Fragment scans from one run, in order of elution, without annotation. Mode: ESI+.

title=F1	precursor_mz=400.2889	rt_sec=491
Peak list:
> 95.0877 ... 293
> 98.9789 ... 441
> 121.1041 ... 230
> 125.0260 ... 247
> 145.1064 ... 227
> 159.0014 ... 285
> 189.1299 ... 290
> 198.1360 ... 219
> 210.1333 ... 580
> 219.0260 ... 240
> 219.1408 ... 893
> 335.2396 ... 250
> 359.2457 ... 509
> 360.2296 ... 207
> 377.2488 ... 999
> 397.3048 ... 303
> 398.3127 ... 452
> 398.3564 ... 237

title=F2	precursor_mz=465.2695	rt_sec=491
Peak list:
> 335.2355 ... 57
> 359.2389 ... 211
> 360.2446 ... 48
> 377.2487 ... 251
> 378.2520 ... 53
> 401.2523 ... 53
> 462.3392 ... 65
> 463.3342 ... 999

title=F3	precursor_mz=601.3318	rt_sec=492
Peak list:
> 177.0351 ... 30
> 179.0742 ... 136
> 259.0439 ... 176
> 315.1085 ... 401
> 316.1119 ... 57
> 443.1955 ... 37
> 445.2109 ... 21
> 471.1909 ... 102
> 472.1942 ... 24
> 499.2611 ... 107
> 500.2659 ... 31
> 501.2760 ... 41
> 527.2563 ... 151
> 528.2585 ... 45
> 545.2681 ... 164
> 546.2705 ... 56
> 599.4326 ... 16
> 601.3320 ... 999

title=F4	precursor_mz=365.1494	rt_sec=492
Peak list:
> 90.9797 ... 61
> 105.0354 ... 41
> 158.9704 ... 33
> 163.0842 ... 34
> 243.1074 ... 64
> 365.1492 ... 999

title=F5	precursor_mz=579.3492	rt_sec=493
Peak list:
> 153.0010 ... 82
> 162.9853 ... 76
> 180.9961 ... 441
> 199.0078 ... 94
> 216.9966 ... 71
> 219.0144 ... 78
> 235.0085 ... 373
> 237.0605 ... 77
> 244.9939 ... 219
> 263.0050 ... 999
> 264.0086 ... 104
> 319.0692 ... 148
> 375.1323 ... 43
> 393.1443 ... 58
> 449.2064 ... 64

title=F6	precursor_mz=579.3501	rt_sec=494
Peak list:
> 153.0011 ... 64
> 162.9862 ... 84
> 180.9965 ... 531
> 199.0066 ... 90
> 216.9966 ... 78
> 219.0131 ... 97
> 235.0081 ... 365
> 237.0621 ... 86
> 244.9951 ... 218
> 263.0045 ... 999
> 264.0078 ... 127
> 281.0167 ... 65
> 291.0711 ... 44
> 319.0698 ... 120
> 337.0778 ... 43
> 375.1329 ... 61
> 393.1474 ... 58
> 449.2100 ... 95

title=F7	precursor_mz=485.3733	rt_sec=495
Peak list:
> 443.3312 ... 22
> 482.3011 ... 38
> 482.3652 ... 34
> 483.2995 ... 28
> 483.3896 ... 72
> 485.3712 ... 999

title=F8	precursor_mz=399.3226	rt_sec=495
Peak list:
> 105.0368 ... 33
> 163.0836 ... 32
> 337.1166 ... 55
> 397.3037 ... 233
> 399.3222 ... 999

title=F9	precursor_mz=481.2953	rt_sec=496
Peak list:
> 367.1470 ... 163
> 423.2136 ... 423
> 425.2299 ... 152
> 463.3404 ... 120
> 478.3689 ... 87
> 479.2769 ... 999
> 479.3637 ... 381
> 481.2931 ... 626

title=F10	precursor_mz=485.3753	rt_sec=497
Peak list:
> 109.1090 ... 16
> 412.8592 ... 15
> 443.3404 ... 20
> 482.3898 ... 33
> 483.3314 ... 40
> 483.3761 ... 60
> 485.3729 ... 999

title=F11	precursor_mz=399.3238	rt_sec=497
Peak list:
> 215.0325 ... 30
> 340.3137 ... 28
> 397.3061 ... 295
> 399.3225 ... 999

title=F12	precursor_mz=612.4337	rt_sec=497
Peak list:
> 117.0947 ... 17
> 179.0756 ... 10
> 259.0437 ... 10
> 269.1447 ... 12
> 315.1057 ... 18
> 315.1733 ... 7
> 317.1823 ... 19
> 337.1186 ... 13
> 447.3138 ... 9
> 561.2699 ... 15
> 608.9183 ... 9
> 609.3646 ... 27
> 609.4328 ... 65
> 609.8686 ... 15
> 609.9280 ... 43
> 610.4376 ... 34
> 610.9258 ... 15
> 612.4350 ... 999

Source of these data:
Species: Homo sapiens
MS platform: impact
Material: Urine
Method: C18 RP-UHPLC, positive mode, Bruker Maxis Impact
Dataset: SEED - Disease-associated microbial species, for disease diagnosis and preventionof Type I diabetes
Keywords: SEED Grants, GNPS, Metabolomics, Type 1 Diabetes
